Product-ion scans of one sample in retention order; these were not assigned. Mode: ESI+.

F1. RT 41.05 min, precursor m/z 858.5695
strong (>30%): 673.5798 771.5538
medium (5-30%): 207.9455 651.5880 674.6102 691.6354 760.6216 799.5542 840.5874 858.5570
weak (<5%): 800.5626

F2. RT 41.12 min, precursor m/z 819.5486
strong (>30%): 634.6501 721.6493 776.5004 801.5228 802.3346 803.4366 810.6498
medium (5-30%): 435.3256 504.2559 626.5629 633.6180 734.4497 760.7139 811.3087

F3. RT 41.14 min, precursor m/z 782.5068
strong (>30%): 219.1736 260.1637 346.1751
medium (5-30%): 184.0728 303.1693

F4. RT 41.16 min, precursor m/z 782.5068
strong (>30%): 346.1422 564.3615
medium (5-30%): 219.0901 260.1117 303.1442 764.5168
weak (<5%): 641.6106

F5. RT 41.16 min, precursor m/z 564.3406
strong (>30%): 219.1737 260.1638
medium (5-30%): 346.1751

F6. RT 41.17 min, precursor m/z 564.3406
strong (>30%): 346.1720
medium (5-30%): 219.1008 260.1358

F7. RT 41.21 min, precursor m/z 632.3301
strong (>30%): 163.1088 576.2313
medium (5-30%): 207.8309 265.2638 266.3329 348.3625 447.2839 464.2071 520.4441 558.8330 573.8096 575.0338 614.0479 614.7336

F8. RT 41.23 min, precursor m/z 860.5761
strong (>30%): 675.5426 719.4160 773.5111 842.5637 860.5757
medium (5-30%): 207.8920 576.3157 651.5579 652.8160 653.5989 674.6191 737.5914 762.5088 817.5464

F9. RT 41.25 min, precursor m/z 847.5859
strong (>30%): 706.5417 724.5017 788.4960 804.5486 829.5035
medium (5-30%): 536.0426 552.2770 565.4641 566.4083 633.3071 634.3217 770.6609 784.5033 789.5955

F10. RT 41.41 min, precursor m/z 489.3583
strong (>30%): 350.3342 471.3606 472.3371 489.3634
medium (5-30%): 207.9727 388.2760 406.2912 473.3213
weak (<5%): 206.0330

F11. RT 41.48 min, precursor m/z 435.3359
strong (>30%): 98.9840
medium (5-30%): 154.1221 171.1486
weak (<5%): 210.9497

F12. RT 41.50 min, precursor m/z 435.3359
strong (>30%): 320.9552 322.8533 324.8553
medium (5-30%): 127.1030 141.0381 171.0784 210.9147 276.2530 277.1269 290.1549 291.1289 323.8853 417.3701 418.3534

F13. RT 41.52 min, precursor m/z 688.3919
strong (>30%): 431.1270 602.8976 619.2781 625.8986 644.5443 670.4047 671.4901 679.5247
medium (5-30%): 322.0091 358.0892 541.4510 573.6860 643.5238 645.5273

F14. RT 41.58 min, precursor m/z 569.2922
strong (>30%): 457.1682
medium (5-30%): 401.1057 513.2304

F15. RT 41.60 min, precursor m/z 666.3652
strong (>30%): 433.1524 509.1841 621.3088
medium (5-30%): 215.1427 223.0512 271.2049 279.1138 335.1748 453.1211
weak (<5%): 147.1163 377.0898 565.2469

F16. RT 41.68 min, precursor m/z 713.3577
strong (>30%): 615.6964 650.2794
medium (5-30%): 170.9560 461.3016 550.7075 567.1160 589.6656 614.5099 628.0999 631.3457 642.6361 649.6171 670.6167 704.6215

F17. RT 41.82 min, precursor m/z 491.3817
strong (>30%): 350.3195 473.3685 474.3671 491.3875
medium (5-30%): 210.0583 390.2809 408.3586 446.3434
weak (<5%): 207.9866 352.4157

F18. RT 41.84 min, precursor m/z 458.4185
strong (>30%): 174.1174 325.2878 458.4249
medium (5-30%): 156.0761 326.3115 440.4171
weak (<5%): 233.0690 441.4078 442.3618

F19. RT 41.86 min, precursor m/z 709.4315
strong (>30%): 255.2298 517.6829 523.1749 611.6606 627.6705 690.7262 691.5988
medium (5-30%): 262.1494 438.1697 453.5174 613.5015 614.4538 657.6326 677.5039

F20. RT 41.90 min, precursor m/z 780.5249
strong (>30%): 639.5579
medium (5-30%): 184.0567 334.1015 339.3779 595.3981 647.7905 682.6670 692.9250 720.5492 724.4727 737.6149 762.6342
weak (<5%): 544.3167 673.7269

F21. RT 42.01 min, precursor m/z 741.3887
strong (>30%): 678.4376 681.5681 682.4951 722.7966 723.6041
medium (5-30%): 437.2647 599.6252 600.6466 642.7991 677.5437 680.6703 683.3719 724.5553 732.0713

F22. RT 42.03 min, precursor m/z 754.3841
strong (>30%): 633.6541 655.6490 656.5206 695.4747 735.6874 736.4937
medium (5-30%): 498.3675 571.6318 613.6680 621.6044 634.4547 669.3370 687.0692 710.6384

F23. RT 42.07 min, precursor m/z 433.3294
strong (>30%): 127.1136 141.0698 275.0923 289.0865 320.8625 322.8854
medium (5-30%): 99.0923 149.0396 288.2633 293.1332 307.2227 350.2666 416.3080

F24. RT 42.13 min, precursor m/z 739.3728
strong (>30%): 680.5073
medium (5-30%): 184.0469 297.3502 375.2788 566.5126 597.5151 615.5300 619.8264 641.6470 653.5558 694.4792 720.5646 721.6080 722.8674

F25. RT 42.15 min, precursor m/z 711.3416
strong (>30%): 591.6988 613.6075 693.8284 694.4932
medium (5-30%): 379.2727 570.5685 575.6099 577.2741 626.0975 655.6082 675.3110 684.2292 688.9999 693.1758

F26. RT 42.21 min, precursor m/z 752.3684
strong (>30%): 497.2168 610.5822 653.6707 733.6644
medium (5-30%): 184.0114 360.3693 392.3771 478.4580 479.3439 689.6302 722.2284 734.5170 735.5758 737.1976

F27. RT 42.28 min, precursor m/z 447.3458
strong (>30%): 141.1553 289.1091 307.1695 364.3293 429.3964 430.3156
medium (5-30%): 99.1318 148.9476 167.0715 208.0693 209.0419 365.3589 375.3376 431.3483

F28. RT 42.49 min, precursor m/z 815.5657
strong (>30%): 184.0730 198.9735 465.2341 487.2181 509.2029 545.2393
medium (5-30%): 185.2160 209.8317 354.7946 362.1276 373.1927 562.9924 674.5238 717.4680

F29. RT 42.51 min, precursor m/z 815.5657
strong (>30%): 675.0526 717.5165 756.6583
medium (5-30%): 463.1864 465.2802 485.2546 504.4111 531.2363 691.6093 730.4460 772.6705 779.7205 784.3492 797.4963

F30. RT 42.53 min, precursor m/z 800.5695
strong (>30%): 782.5651
medium (5-30%): 184.0430 659.5511 741.5060 757.4783

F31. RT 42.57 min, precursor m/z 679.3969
strong (>30%): 621.3447
medium (5-30%): 184.0732 340.0034 341.0057 415.1780

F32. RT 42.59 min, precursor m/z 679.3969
strong (>30%): 249.1542 252.2900 321.3355 340.0480 447.5176 488.5253 511.4932 547.5292 567.2349 581.3115 597.0440 609.3636 635.1742 656.1628

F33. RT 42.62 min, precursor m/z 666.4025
strong (>30%): 509.1840 621.3085
medium (5-30%): 227.1997 271.2049 279.1134 335.1760 433.1527 453.1205 565.2460

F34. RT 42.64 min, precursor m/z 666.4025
strong (>30%): 309.2600 621.4202
weak (<5%): 522.2296 580.9075

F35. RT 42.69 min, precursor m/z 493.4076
strong (>30%): 448.3523
medium (5-30%): 447.4344 475.3883

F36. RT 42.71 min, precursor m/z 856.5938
strong (>30%): 671.4933 769.5621
medium (5-30%): 572.1979 758.5953 770.4475 797.5853 800.5131 838.4537
weak (<5%): 715.5803 768.9469

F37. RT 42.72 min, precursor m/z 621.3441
strong (>30%): 621.3472
medium (5-30%): 225.0672 229.0984 239.0827 337.1923 415.1793
weak (<5%): 161.0959 173.0359 281.1295 285.1609 295.1454 351.2076 433.1527 565.2861

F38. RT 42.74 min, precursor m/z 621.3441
strong (>30%): 415.1808
medium (5-30%): 225.0340 229.0397 239.0587 337.1833 565.3041
weak (<5%): 161.0706 281.0587

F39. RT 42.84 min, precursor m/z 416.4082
strong (>30%): 328.0350 330.3121 333.2469 361.2143 397.8707
medium (5-30%): 287.0893 331.9855 335.1461 356.1775 389.3851

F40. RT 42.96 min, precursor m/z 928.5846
strong (>30%): 286.9897
medium (5-30%): 287.9930 623.5013
weak (<5%): 305.0003

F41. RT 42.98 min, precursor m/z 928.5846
strong (>30%): 286.9105 623.4908
medium (5-30%): 287.8820 664.4863
weak (<5%): 663.5538 883.4243

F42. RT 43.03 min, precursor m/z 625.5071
strong (>30%): 313.2167 314.3513 315.3016 341.3179 368.3476 369.3485
medium (5-30%): 142.8230 146.0822 155.0824 169.1377 201.2347 210.9903 267.3062 294.3074

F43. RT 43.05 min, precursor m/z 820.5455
strong (>30%): 184.0199
medium (5-30%): 482.2803 496.3375 761.6067
weak (<5%): 481.2558

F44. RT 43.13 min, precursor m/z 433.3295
strong (>30%): 275.0225 289.1394 320.8940 322.8741
medium (5-30%): 127.1084 140.9879 149.0230 210.9292 293.1625 307.1844 318.9404 321.9067 415.4920 416.3923

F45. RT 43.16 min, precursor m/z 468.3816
strong (>30%): 309.1288 365.2221 367.1527
medium (5-30%): 311.0799 329.1173 423.2935 450.3938

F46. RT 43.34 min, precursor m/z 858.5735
strong (>30%): 673.6023 771.5779
medium (5-30%): 207.9526 651.6429 760.4994 799.6825 840.5051
weak (<5%): 184.0255 500.3569 666.5210

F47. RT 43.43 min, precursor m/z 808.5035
strong (>30%): 623.5302 667.6534
medium (5-30%): 184.0031
weak (<5%): 666.5948 790.6711

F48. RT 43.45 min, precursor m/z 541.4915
strong (>30%): 523.4915 524.4520
medium (5-30%): 201.1835 353.1794 437.3396 438.2122 467.2823 483.3248 492.8589 496.3670 497.9088 525.3807
weak (<5%): 281.1392 505.1352

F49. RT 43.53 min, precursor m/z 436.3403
strong (>30%): 98.9839
medium (5-30%): 149.0230 154.1217 155.1254 156.1382 171.1486 172.1517 210.9492 212.9449 251.0479 324.2303
weak (<5%): 100.9886 172.1680

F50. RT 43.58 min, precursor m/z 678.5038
strong (>30%): 184.0556
medium (5-30%): 265.0108 321.3792 339.9826 489.4981 524.2817 534.6852 538.1819 593.2720 594.1289 608.3843 619.1786 622.2858 660.6568

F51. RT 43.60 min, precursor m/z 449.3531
strong (>30%): 141.0110 142.0548 289.2387 290.1382 291.1807 308.1373 309.1257 431.3016
medium (5-30%): 85.1065 143.0420 150.1130 307.3656 377.3403 404.1932

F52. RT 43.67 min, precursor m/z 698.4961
strong (>30%): 219.0568 287.3555 371.2901 387.2646 389.4364 508.3964 557.4182 613.2230 635.3751 638.5054 639.4916 640.2534 643.6758 653.4514

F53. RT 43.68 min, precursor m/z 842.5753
strong (>30%): 184.0728
medium (5-30%): 124.9372 218.0184 509.2027 510.2058 513.2359 514.2387
weak (<5%): 142.9472

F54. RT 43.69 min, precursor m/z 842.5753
strong (>30%): 524.4946 622.5005 662.5024 824.5801
medium (5-30%): 218.0843 463.3785 484.2971 485.3507 487.2336 510.2947 701.7207 782.3665 783.5847 825.5887

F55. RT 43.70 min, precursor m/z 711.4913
strong (>30%): 262.2521 263.2555 264.2578
medium (5-30%): 119.0851 250.2519 251.2558 281.2654
weak (<5%): 265.2742 280.2616 282.2672

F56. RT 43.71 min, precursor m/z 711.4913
strong (>30%): 262.2849 263.2188 529.7631 530.7922 531.6097 548.4518
medium (5-30%): 264.2109 528.4817 546.6333 547.6338 612.6592 651.5896 693.6627 695.7311

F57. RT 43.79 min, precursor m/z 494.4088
strong (>30%): 439.2892
medium (5-30%): 270.1055 370.4545 420.4230

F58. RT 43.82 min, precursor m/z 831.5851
strong (>30%): 207.9975 646.4858 672.5030
medium (5-30%): 120.9659 164.0078 209.0013 219.1738 220.1773 624.5046 650.5244 690.5118 770.4781
weak (<5%): 110.0206 283.0184

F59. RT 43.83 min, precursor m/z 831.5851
strong (>30%): 646.5722 744.4686 813.5457
medium (5-30%): 207.9633 219.1010 624.5934 645.6199 664.7263 733.6151 743.4353
weak (<5%): 623.3854 770.5504

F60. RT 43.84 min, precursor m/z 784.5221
strong (>30%): 184.0728 219.1734
medium (5-30%): 163.1100 164.1152 203.1412 204.1469 220.1769 260.1644 347.1796 442.7647 638.8400 679.4423 686.4260
weak (<5%): 152.8622

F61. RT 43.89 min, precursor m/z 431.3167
strong (>30%): 348.2748 414.2826
medium (5-30%): 170.1407 191.1024 206.0689 207.1592 415.3627
weak (<5%): 292.3484

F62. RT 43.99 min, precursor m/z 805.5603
strong (>30%): 370.1226 588.3417
medium (5-30%): 241.2435

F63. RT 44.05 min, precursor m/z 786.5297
strong (>30%): 184.0646
medium (5-30%): 203.1605 416.3237 437.3109 438.2082 443.1953 472.4503 502.1335 518.2399 645.5273 662.5394 688.5226 740.6298 768.8721

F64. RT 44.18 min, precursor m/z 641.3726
strong (>30%): 195.0016 365.3438 578.5877 623.4913 624.3258
medium (5-30%): 339.2944 341.1776 383.4095 395.3232 464.9706 577.6074 583.2779 596.5738 609.3759

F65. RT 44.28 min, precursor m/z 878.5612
strong (>30%): 693.6702 791.5090 861.6853
medium (5-30%): 601.6656 618.4478 624.4181 651.5844 679.5323 720.6613 737.6500 780.6713 792.6023 815.5093 860.6960

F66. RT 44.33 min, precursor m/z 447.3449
strong (>30%): 141.0636 289.0998 307.1602
medium (5-30%): 85.0665

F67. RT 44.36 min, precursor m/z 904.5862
strong (>30%): 286.9127 599.4983
medium (5-30%): 287.9611 640.6791 648.2598 719.6683 817.6102
weak (<5%): 885.7748 886.6694

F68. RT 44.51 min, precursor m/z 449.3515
strong (>30%): 141.0791 142.1434 290.1585 291.1588 308.1687 309.1618
medium (5-30%): 165.0849 235.1024 289.1839 313.3737 333.3850 413.7189 431.5016 432.3998

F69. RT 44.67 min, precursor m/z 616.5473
strong (>30%): 264.1837 598.6428
medium (5-30%): 476.4669 539.6293 553.5485 586.9711
weak (<5%): 571.7873 580.7938

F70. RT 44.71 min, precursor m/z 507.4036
strong (>30%): 489.0902 490.2123
medium (5-30%): 137.0420 239.0964

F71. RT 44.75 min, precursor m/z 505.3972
strong (>30%): 487.3665 505.3923
medium (5-30%): 271.0669 285.3094 405.4608 432.4422 460.2441 463.4424 488.4786
weak (<5%): 253.3157 281.1687 307.6711 431.2173

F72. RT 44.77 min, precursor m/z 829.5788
strong (>30%): 219.1622
medium (5-30%): 542.6936 588.4554 625.5977 672.4928 689.4099 701.5111 705.8647 728.2897 742.5211 786.7593 811.4541 812.7118 829.5894

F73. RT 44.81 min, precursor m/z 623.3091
strong (>30%): 313.2201 322.0088 606.2040
medium (5-30%): 145.0575 173.0892 183.0804 185.1488 197.1737 199.0417 211.0984 239.1961 267.2121 293.1963 367.1941

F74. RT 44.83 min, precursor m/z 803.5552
strong (>30%): 183.9382 649.5287 785.7006 786.5525
medium (5-30%): 175.0656 219.0893 220.0580 383.2376 463.1849 662.6394 684.5234 730.3878 760.5848 783.7095

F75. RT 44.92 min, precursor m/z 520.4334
strong (>30%): 502.4072 503.4409
medium (5-30%): 127.1021 221.0529 255.0157 368.2362 391.4029 415.2661 444.3750 447.3047 448.3407 457.4753 470.4226 475.2317

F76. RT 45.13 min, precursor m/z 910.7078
strong (>30%): 648.5625 649.5828 650.6194 725.6095
medium (5-30%): 283.0812 284.0150 284.8541 627.7761 647.6779 823.5415 824.4131
weak (<5%): 628.5618 651.6247 727.3809

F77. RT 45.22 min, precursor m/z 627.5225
strong (>30%): 339.3146 340.2895 341.2802
medium (5-30%): 270.1794
weak (<5%): 269.2613

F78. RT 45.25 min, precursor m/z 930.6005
strong (>30%): 286.9367 625.5679
weak (<5%): 287.9594

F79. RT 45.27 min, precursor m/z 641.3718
strong (>30%): 341.3513
medium (5-30%): 175.1391 217.1752 235.2328 283.0941 387.6784 395.3629 398.6566 465.5033 468.2588 491.2324 560.1661 624.5536
weak (<5%): 274.9861

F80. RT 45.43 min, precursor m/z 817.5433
strong (>30%): 219.1400 744.5737
medium (5-30%): 526.5062 576.3763 632.5459 639.4702 676.6642 688.3014 718.8828 720.0134 743.2590 761.5458 799.4852 800.8218

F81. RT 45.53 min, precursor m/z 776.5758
strong (>30%): 184.0282 758.5193 776.5800
medium (5-30%): 324.2520 347.1597 419.3692 467.2173 496.3516 614.6260 635.2864 659.5945 716.3013 720.3202
weak (<5%): 309.1644

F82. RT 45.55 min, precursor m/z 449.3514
strong (>30%): 141.0715 142.0882 290.0686 291.1095
medium (5-30%): 85.0372 100.1328 143.1578 289.1443 308.1720 309.1717 431.4877
weak (<5%): 307.1350

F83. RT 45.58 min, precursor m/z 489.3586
strong (>30%): 350.3375 471.3658 472.3644
medium (5-30%): 206.0361 208.1236 388.3258 406.2794 473.4377

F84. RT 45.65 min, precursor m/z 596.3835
strong (>30%): 439.2025 495.2646
medium (5-30%): 383.1397 551.3276

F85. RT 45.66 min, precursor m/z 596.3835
strong (>30%): 551.2108
medium (5-30%): 495.2823 578.4872

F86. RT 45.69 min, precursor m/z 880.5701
strong (>30%): 183.9789
medium (5-30%): 185.0048 186.0326 695.6121 793.5129

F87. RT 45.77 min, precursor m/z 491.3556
strong (>30%): 210.2442 408.2912 473.4349 474.4115
medium (5-30%): 208.1304 227.2134 269.2831 285.3432 350.3980 431.4533 475.4545
weak (<5%): 436.4314

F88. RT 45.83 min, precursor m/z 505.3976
strong (>30%): 460.2186 487.4783 488.5173
medium (5-30%): 250.2719 282.0596 283.1997 362.3027 447.2673

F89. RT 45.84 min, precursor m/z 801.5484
strong (>30%): 403.3693 742.5217 783.7537 784.5155
medium (5-30%): 203.2473 498.3606 500.4796 599.9117 616.4922 661.7939 669.5421 685.4918 755.4303 758.3656

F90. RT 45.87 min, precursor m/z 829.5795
strong (>30%): 178.9712 184.0730 219.1738
medium (5-30%): 121.0888 129.0624 131.1048 242.9492 255.1479 372.4189 454.3026 490.2399 629.3954 651.5312 673.5143

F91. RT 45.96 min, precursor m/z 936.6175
strong (>30%): 674.5493 912.9424 918.7001
medium (5-30%): 496.3156 510.3754 648.9667 715.4012 751.5663 795.7699 849.4889 850.4015 877.5210 878.4988 919.6700

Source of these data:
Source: Mus musculus
Acquired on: LTQ Orbitrap Velos
Extract: MPLEx chloroform/methanol, lipid phase
Time: 6 days
Method: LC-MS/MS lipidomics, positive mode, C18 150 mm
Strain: C57BL/6J
Material: brain cortex
Treatment: West Nile virus E218A mutant
Data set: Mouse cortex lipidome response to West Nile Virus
